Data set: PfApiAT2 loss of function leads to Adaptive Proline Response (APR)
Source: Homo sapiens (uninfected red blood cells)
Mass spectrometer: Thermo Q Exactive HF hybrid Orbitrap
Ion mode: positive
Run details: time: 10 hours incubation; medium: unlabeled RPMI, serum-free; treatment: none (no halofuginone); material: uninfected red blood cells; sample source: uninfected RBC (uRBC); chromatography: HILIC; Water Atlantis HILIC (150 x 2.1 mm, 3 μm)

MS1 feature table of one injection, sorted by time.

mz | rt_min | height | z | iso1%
174.051 | 2.74 | 2.2e6 | - | -
251.185 | 2.74 | 5.9e5 | - | -
118.065 | 2.74 | 5.6e5 | - | -
170.117 | 2.75 | 3.2e5 | - | -
114.030 | 2.75 | 5.9e5 | - | -
130.159 | 2.76 | 8.7e5 | - | -
199.060 | 2.76 | 7.8e5 | - | -
108.081 | 2.76 | 7.1e5 | - | -
319.128 | 2.76 | 6.1e5 | - | -
186.213 | 2.77 | 2.5e5 | - | -
168.065 | 2.77 | 2.4e5 | - | -
377.133 | 2.78 | 2.8e5 | - | -
167.034 | 2.79 | 2.5e5 | - | -
356.066 | 2.79 | 3.4e5 | 1 | 17
246.097 | 2.80 | 2.4e5 | - | -
193.143 | 2.80 | 2.8e5 | - | -
185.114 | 2.80 | 2.3e5 | - | -
124.076 | 2.81 | 2.3e5 | - | -
169.086 | 2.81 | 4.8e5 | - | -
188.228 | 2.81 | 2.4e5 | - | -
205.107 | 2.81 | 2.2e5 | - | -
355.062 | 2.82 | 1.6e6 | - | -
294.140 | 2.82 | 1.2e6 | 1 | 9
102.128 | 2.82 | 6.5e5 | - | -
131.045 | 2.82 | 4.6e5 | - | -
187.096 | 2.82 | 4.0e5 | 1 | 14
184.097 | 2.82 | 2.8e5 | - | -
151.005 | 2.82 | 2.4e5 | - | -
186.230 | 2.82 | 2.2e5 | - | -
157.024 | 2.82 | 3.2e5 | - | -
186.214 | 2.82 | 2.5e5 | - | -
528.233 | 2.82 | 2.5e5 | 1 | 35
249.082 | 2.83 | 2.8e5 | - | -
666.130 | 2.84 | 3.8e5 | - | -
697.209 | 2.84 | 2.3e6 | 1 | 43
74.351 | 2.84 | 7.3e5 | - | -
74.351 | 2.84 | 3.1e5 | - | -
74.096 | 2.86 | 1.7e6 | - | -
616.227 | 2.86 | 4.0e5 | - | -
616.216 | 2.86 | 3.5e5 | - | -
